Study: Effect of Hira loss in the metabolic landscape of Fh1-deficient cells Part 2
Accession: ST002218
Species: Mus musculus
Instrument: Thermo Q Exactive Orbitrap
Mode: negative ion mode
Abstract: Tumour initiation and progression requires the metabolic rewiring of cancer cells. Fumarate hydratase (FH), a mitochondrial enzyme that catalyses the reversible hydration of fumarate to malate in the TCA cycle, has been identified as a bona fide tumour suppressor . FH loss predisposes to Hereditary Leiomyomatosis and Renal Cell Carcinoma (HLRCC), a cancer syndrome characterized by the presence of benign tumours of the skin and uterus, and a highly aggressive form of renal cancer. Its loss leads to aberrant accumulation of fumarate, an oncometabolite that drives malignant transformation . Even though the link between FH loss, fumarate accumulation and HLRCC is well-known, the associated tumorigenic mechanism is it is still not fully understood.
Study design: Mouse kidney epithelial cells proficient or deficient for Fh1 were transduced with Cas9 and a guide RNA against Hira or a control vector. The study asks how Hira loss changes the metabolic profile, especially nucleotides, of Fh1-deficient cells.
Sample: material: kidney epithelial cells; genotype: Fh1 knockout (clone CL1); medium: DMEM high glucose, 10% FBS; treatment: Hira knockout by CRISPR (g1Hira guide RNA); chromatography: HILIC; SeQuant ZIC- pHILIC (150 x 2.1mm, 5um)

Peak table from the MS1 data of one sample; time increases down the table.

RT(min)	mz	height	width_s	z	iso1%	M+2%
17.90	225.969	3.6e5	11	-	-	-
17.90	767.751	3.6e5	8	-	-	-
17.90	91.640	2.3e5	10	-	-	-
17.90	73.728	1.8e5	16	-	-	-
17.90	122.953	1.7e5	16	-	-	-
17.90	142.982	1.6e5	10	-	-	-
17.90	166.969	1.1e5	11	-	-	-
17.90	79.865	1.0e5	8	-	-	-
17.92	182.989	1.2e6	18	-	-	-
17.92	162.954	1.1e6	19	-	-	-
17.92	522.864	9.9e5	13	-	-	-
17.92	388.888	8.9e5	13	-	-	-
17.92	621.816	6.7e5	14	-	-	-
17.92	355.902	6.7e5	13	-	-	-
17.92	191.950	6.2e5	15	-	-	-
17.92	767.416	5.8e5	9	-	-	-
17.92	789.405	5.7e5	8	-	-	-
17.92	145.979	5.4e5	19	-	-	-
17.92	363.887	5.3e5	15	-	-	-
17.92	246.898	5.2e5	16	-	-	-
17.92	732.093	5.0e5	10	-	-	-
17.92	142.996	4.9e5	15	-	-	-
17.92	146.980	4.9e5	18	-	-	-
17.92	895.367	4.8e5	13	-	-	-
17.92	124.972	4.6e5	21	-	-	-
17.92	694.804	4.1e5	5	-	-	-
17.92	162.937	3.9e5	16	-	-	-
17.92	85.986	3.6e5	11	-	-	-
17.92	845.728	3.3e5	5	-	-	-
17.92	205.966	3.1e5	8	-	-	-
17.92	379.890	3.0e5	13	-	-	-
17.92	183.984	3.0e5	6	-	-	-
17.92	399.884	1.6e5	16	-	-	-
17.92	91.996	1.3e5	16	-	-	-
17.92	146.987	1.2e5	11	-	-	-
17.94	760.753	9.9e5	13	-	-	-
17.94	568.833	9.1e5	15	-	-	-
17.94	537.833	8.3e5	15	-	-	-
17.94	674.798	7.0e5	14	-	-	-
17.94	431.869	5.6e5	6	-	-	-
17.94	82.974	5.0e5	18	-	-	-
17.94	165.973	4.9e5	13	-	-	-
17.94	207.953	4.5e5	16	-	-	-
17.94	486.855	4.2e5	16	-	-	-
17.94	315.402	4.2e5	13	-	-	-
17.94	610.825	4.1e5	11	-	-	-
17.94	244.963	4.0e5	21	-	-	-
17.94	274.926	3.8e5	15	-	-	-
17.94	652.816	2.3e5	14	-	-	-
17.94	129.976	1.4e5	11	-	-	-
17.97	772.246	6.7e5	11	2	79	-
17.97	100.989	4.9e5	21	-	-	-
17.97	166.965	3.9e5	8	-	-	-
17.97	122.972	3.7e5	11	-	-	-
17.97	473.860	3.3e5	14	-	-	-
17.97	228.894	2.7e5	13	-	-	-
17.97	151.958	2.7e5	13	-	-	-
17.99	100.982	4.8e5	13	-	-	-
17.99	162.969	3.8e5	20	-	-	-
17.99	188.966	2.6e5	5	-	-	-
17.99	100.997	2.5e5	13	-	-	-
17.99	271.946	2.5e5	16	-	-	-
17.99	71.983	1.2e5	18	-	-	-
18.01	673.767	5.9e5	6	-	-	-
18.01	166.950	3.6e5	14	-	-	-
18.01	213.971	2.0e5	15	-	-	-
18.03	620.785	7.2e5	5	-	-	-
18.03	461.838	4.2e5	5	-	-	-
18.03	726.749	3.0e5	6	-	-	-
18.03	124.983	2.0e5	9	-	-	-
18.05	734.736	1.1e6	5	-	-	-
18.05	567.802	6.9e5	8	-	-	-
18.05	668.764	5.1e5	6	-	-	-
18.05	409.357	3.7e5	5	-	-	-
18.05	693.763	3.0e5	5	-	-	-
18.05	356.375	2.7e5	5	-	-	-
18.07	644.745	1.1e6	6	-	-	-
18.07	372.878	8.8e5	8	-	-	-
18.07	293.899	8.3e5	6	-	-	-
18.07	359.871	8.1e5	6	-	-	-
18.07	750.709	6.9e5	5	-	-	-
18.07	383.857	6.8e5	5	-	-	-
18.07	856.675	6.6e5	5	-	-	-
18.07	328.889	6.1e5	8	-	-	-
18.07	302.891	5.0e5	11	-	-	-
18.07	392.882	4.9e5	5	-	-	-
18.07	458.832	4.6e5	6	-	-	-
18.07	432.873	3.0e5	6	-	-	-
18.07	498.845	2.8e5	5	-	-	-
18.07	100.990	2.8e5	8	-	-	-
18.07	418.858	1.6e5	9	-	-	-
18.09	578.774	1.2e6	5	-	-	-
18.09	363.860	1.2e6	6	-	-	-
18.09	394.860	1.1e6	8	-	-	-
18.09	284.899	7.7e5	8	-	-	-
18.09	424.829	7.7e5	6	-	-	-
18.09	286.917	5.6e5	6	-	-	-
18.09	187.934	5.2e5	8	-	-	-
18.09	371.847	4.9e5	5	-	-	-
18.09	326.909	4.9e5	6	-	-	-
18.09	766.684	4.6e5	5	-	-	-
18.09	220.945	4.2e5	9	-	-	-
18.09	872.651	4.0e5	5	-	-	-
18.09	272.901	4.0e5	8	-	-	-
18.09	253.906	3.6e5	6	-	-	-
18.09	474.807	3.4e5	5	-	-	-
18.09	638.737	3.3e5	5	-	-	-
18.09	312.894	2.8e5	8	-	-	-
18.09	378.866	2.0e5	5	-	-	-
18.11	410.834	1.0e6	6	-	-	-
18.11	222.924	8.8e5	9	-	-	-
18.11	660.719	6.8e5	5	-	-	-
18.11	594.747	6.4e5	5	-	-	-
18.11	676.693	4.8e5	5	-	-	-
18.11	344.862	4.2e5	9	-	-	-
18.11	556.752	4.0e5	5	-	-	-
18.11	472.834	4.0e5	6	-	-	-
18.11	206.929	3.8e5	9	-	-	-
18.11	440.803	3.8e5	5	-	-	-
18.11	375.845	3.8e5	5	-	-	-
18.11	309.873	3.7e5	8	-	-	-
18.11	490.781	3.4e5	5	-	-	-
18.11	240.890	1.4e5	6	-	-	-
18.13	388.852	1.1e6	8	-	-	-
18.13	156.952	1.0e6	13	-	-	-
18.13	570.729	9.5e5	6	-	-	-
18.13	140.940	8.2e5	13	-	-	-
18.13	161.957	8.2e5	11	-	-	-
18.13	266.914	7.6e5	9	-	-	-
18.13	488.809	5.6e5	8	-	-	-
18.13	610.720	4.0e5	5	-	-	-
18.13	692.667	3.4e5	5	-	-	-
18.13	572.727	3.3e5	6	-	-	-
18.13	534.771	3.1e5	5	-	-	-
18.13	269.880	3.0e5	10	-	-	-
18.13	632.729	3.0e5	4	-	-	-
18.13	626.695	2.9e5	5	-	-	-
18.13	654.712	2.8e5	6	-	-	-
18.13	510.790	2.8e5	5	-	-	-
18.13	798.631	2.8e5	5	-	-	-
18.13	506.755	2.3e5	8	-	-	-
18.13	198.963	1.8e5	14	-	-	-
18.13	390.851	1.7e5	5	-	-	-
18.13	328.867	1.4e5	8	-	-	-
18.13	412.832	1.3e5	8	-	-	-
18.13	184.947	1.1e5	13	-	-	-
18.13	300.873	1.1e5	6	-	-	-
18.16	548.747	1.1e6	8	-	-	-
18.16	504.757	8.4e5	8	-	-	-
18.16	586.703	7.7e5	8	-	-	-
18.16	180.952	5.2e5	14	-	-	-
18.16	306.868	4.8e5	9	-	-	-
18.16	244.932	4.2e5	13	-	-	-
18.16	526.765	4.0e5	8	-	-	-
18.16	588.701	3.4e5	6	-	-	-
18.16	550.745	3.2e5	6	-	-	-
18.16	670.685	3.2e5	6	-	-	-
18.16	288.875	3.0e5	9	-	-	-
18.16	202.940	2.9e5	13	-	-	-
18.16	366.869	2.8e5	8	-	-	-
18.16	648.703	2.7e5	8	-	-	-
18.16	708.641	2.5e5	6	-	-	-
18.16	428.806	2.4e5	9	-	-	-
18.16	610.747	1.9e5	5	-	-	-
18.16	236.919	1.7e5	10	-	-	-
18.16	407.793	1.5e5	9	-	-	-
18.16	688.657	1.4e5	9	-	-	-
18.16	528.763	1.4e5	5	-	-	-
18.16	346.822	1.3e5	9	-	-	-
18.16	490.807	1.2e5	8	-	-	-
18.16	116.972	1.1e5	10	-	-	-
18.18	564.721	9.0e5	9	-	-	-
18.18	504.783	7.4e5	9	-	-	-
18.18	482.736	6.2e5	10	-	-	-
18.18	602.677	5.5e5	6	-	-	-
18.18	422.798	5.1e5	10	-	-	-
18.18	520.731	4.1e5	9	-	-	-
18.18	542.739	4.1e5	8	-	-	-
18.18	566.719	3.7e5	8	-	-	-
18.18	166.936	3.5e5	9	-	-	-
18.18	360.836	3.4e5	9	-	-	-
18.18	686.659	3.2e5	6	-	-	-
18.18	196.906	3.1e5	10	-	-	-
18.18	604.739	2.7e5	9	-	-	-
18.18	642.695	2.7e5	9	-	-	-
18.18	626.721	2.6e5	6	-	-	-
18.18	506.780	2.4e5	8	-	-	-
18.18	724.615	2.3e5	6	-	-	-
18.18	284.886	2.3e5	9	-	-	-
18.18	604.675	2.2e5	9	-	-	-
18.18	664.677	2.1e5	9	-	-	-
18.18	304.850	2.1e5	10	-	-	-
18.18	222.903	1.9e5	9	-	-	-
18.18	325.847	1.8e5	10	-	-	-
18.18	400.816	1.8e5	8	-	-	-
18.18	808.597	1.6e5	5	-	-	-
18.18	680.651	1.5e5	8	-	-	-
18.18	93.019	1.4e5	14	-	-	-
18.18	544.737	1.2e5	5	-	-	-
18.18	140.946	1.1e5	8	-	-	-
